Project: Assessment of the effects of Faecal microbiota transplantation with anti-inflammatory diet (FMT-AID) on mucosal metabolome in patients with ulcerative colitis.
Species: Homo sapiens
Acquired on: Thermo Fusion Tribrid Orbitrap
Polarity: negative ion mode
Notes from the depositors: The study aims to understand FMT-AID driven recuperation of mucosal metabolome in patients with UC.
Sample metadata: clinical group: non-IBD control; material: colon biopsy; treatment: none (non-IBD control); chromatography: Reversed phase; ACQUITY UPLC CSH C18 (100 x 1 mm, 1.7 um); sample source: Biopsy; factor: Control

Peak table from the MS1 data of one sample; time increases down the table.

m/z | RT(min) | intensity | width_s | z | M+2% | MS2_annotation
136.8917 | 11.43 | 3.8e5 | 9 | - | - |
301.2180 | 11.46 | 1.0e7 | 7 | 1 | 2 | C20H29O2-
466.2949 | 11.46 | 4.4e6 | 7 | 1 | 3 | LPE 17:0, C22H46NO7P [M-H]-
504.2723 | 11.46 | 1.6e6 | 13 | 1 | 3 |
401.1435 | 11.46 | 7.2e5 | 7 | 1 | - |
400.3443 | 11.46 | 6.4e5 | 11 | 1 | - |
478.3307 | 11.46 | 4.9e5 | 11 | 1 | - |
468.3105 | 11.46 | 3.1e5 | 7 | 1 | - | C22H47NO7P-
592.3635 | 11.49 | 1.5e6 | 9 | 1 | 6 | LPC 20:2, C28H54NO7P [M+HCOO]-
116.9214 | 11.49 | 1.1e6 | 11 | 1 | 11 |
327.2548 | 11.49 | 7.7e5 | 11 | 1 | - | C19H35O4-
369.2056 | 11.49 | 3.0e5 | 9 | 1 | - |
116.9281 | 11.52 | 4.1e6 | 11 | - | - |
504.3106 | 11.52 | 2.6e6 | 9 | 1 | 4 | LPE 20:2, C25H48NO7P [M-H]-
526.3526 | 11.52 | 2.1e6 | 7 | 1 | 4 | C25H53NO8P-
277.2178 | 11.52 | 1.1e6 | 7 | 1 | - |
508.3419 | 11.52 | 9.2e5 | 9 | 1 | 3 | LPE 20:0, C25H52NO7P [M-H]-
271.2285 | 11.52 | 4.2e5 | 11 | 1 | - | C16H31O3-
438.2994 | 11.55 | 5.5e6 | 7 | 1 | 3 |
130.9442 | 11.55 | 4.7e6 | 35 | 1 | 3 |
100.9336 | 11.55 | 3.9e6 | 38 | - | - |
132.9233 | 11.55 | 1.1e6 | 44 | - | - |
113.9263 | 11.55 | 5.4e5 | 51 | - | - |
101.9337 | 11.55 | 4.4e5 | 45 | 1 | - |
99.9258 | 11.55 | 3.5e5 | 71 | - | - |
506.2876 | 11.55 | 3.1e5 | 7 | - | - |
462.3005 | 11.61 | 2.9e7 | 9 | 1 | 4 | C23H45NO6P-
115.9208 | 11.61 | 9.7e6 | 16 | 1 | 3 |
530.2877 | 11.61 | 1.5e6 | 11 | 1 | 3 |
116.9217 | 11.61 | 9.2e5 | 7 | 1 | 13 |
568.3634 | 11.61 | 5.1e5 | 11 | 1 | - |
562.2256 | 11.61 | 3.8e5 | 11 | 1 | - |
443.2486 | 11.61 | 3.6e5 | 12 | 1 | 8 |
480.3106 | 11.67 | 3.9e6 | 8 | 1 | 4 |
115.9208 | 11.69 | 1.1e7 | 26 | - | - |
307.2650 | 11.69 | 4.3e5 | 12 | 1 | - |
253.2178 | 11.69 | 3.5e5 | 8 | 1 | - |
450.3002 | 11.75 | 3.0e6 | 10 | 1 | 3 | C22H45NO6P-
552.3684 | 11.75 | 1.1e6 | 8 | 1 | 5 |
464.3154 | 11.83 | 2.3e6 | 12 | 1 | 3 |
230.9972 | 11.89 | 2.0e6 | 56 | 1 | 4 | C8H7O6S-
174.9561 | 11.92 | 1.8e6 | 71 | 1 | - |
242.9438 | 11.95 | 3.5e5 | 62 | 1 | - |
112.9856 | 12.01 | 1.6e6 | 10 | - | - |
116.9280 | 12.10 | 3.9e6 | 31 | - | - |
134.8945 | 12.10 | 7.9e5 | 56 | - | - |
144.9234 | 12.10 | 7.3e5 | 64 | - | - |
116.9282 | 12.18 | 3.9e6 | 14 | - | - |
146.9658 | 12.21 | 8.4e5 | 40 | - | - |
112.9855 | 12.24 | 1.8e6 | 35 | - | - | C2F3O2-
116.9282 | 12.38 | 3.4e6 | 37 | - | - |
255.8225 | 12.41 | 5.8e5 | 24 | - | - |
115.9207 | 12.47 | 2.4e6 | 14 | - | - |
91.0035 | 12.50 | 1.4e6 | 42 | - | - |
134.8653 | 12.50 | 7.0e5 | 47 | - | - |
132.8677 | 12.50 | 6.7e5 | 50 | - | - |
112.9855 | 12.65 | 1.5e6 | 52 | - | - | C2F3O2-
255.8225 | 12.65 | 8.7e5 | 14 | - | - |
219.8455 | 12.73 | 4.1e5 | 78 | - | - |
221.9469 | 12.76 | 9.3e5 | 70 | 1 | 1 |
205.8398 | 12.85 | 1.3e6 | 23 | 1 | 92 |
195.8110 | 12.85 | 9.4e5 | 21 | - | - |
199.8050 | 12.85 | 5.4e5 | 21 | - | - |
207.9311 | 12.85 | 4.3e5 | 23 | - | - |
265.8512 | 12.85 | 3.6e5 | 75 | - | - |
235.9262 | 12.93 | 1.0e6 | 31 | - | - |
160.8419 | 12.96 | 4.1e5 | 71 | - | - |
205.8398 | 12.99 | 1.3e6 | 33 | - | - |
207.8368 | 12.99 | 1.2e6 | 33 | 1 | 33 |
197.8080 | 13.02 | 1.1e6 | 49 | - | - |
255.8225 | 13.02 | 1.0e6 | 28 | - | - |
162.8390 | 13.05 | 4.1e5 | 71 | - | - |
259.8164 | 13.05 | 3.4e5 | 68 | - | - |
116.9283 | 13.08 | 2.3e6 | 16 | - | - |
257.8194 | 13.08 | 9.9e5 | 68 | - | - |
199.8050 | 13.08 | 5.3e5 | 28 | 1 | 20 |
91.0035 | 13.11 | 1.6e6 | 19 | - | - |
116.9284 | 13.16 | 2.2e6 | 7 | - | - |
91.0035 | 13.29 | 1.6e6 | 12 | - | - |
89.0243 | 13.31 | 7.6e5 | 66 | - | - |
91.0035 | 13.37 | 1.7e6 | 5 | - | - |
116.9284 | 13.43 | 1.9e6 | 9 | - | - |
235.9262 | 13.49 | 1.2e6 | 33 | - | - |
91.0035 | 13.57 | 1.8e6 | 21 | - | - |
116.9284 | 13.63 | 1.6e6 | 10 | - | - |
112.9855 | 13.78 | 1.0e6 | 9 | - | - | C2F3O2-
91.0036 | 13.92 | 2.1e6 | 17 | - | - |
112.9856 | 13.92 | 1.6e6 | 9 | - | - |
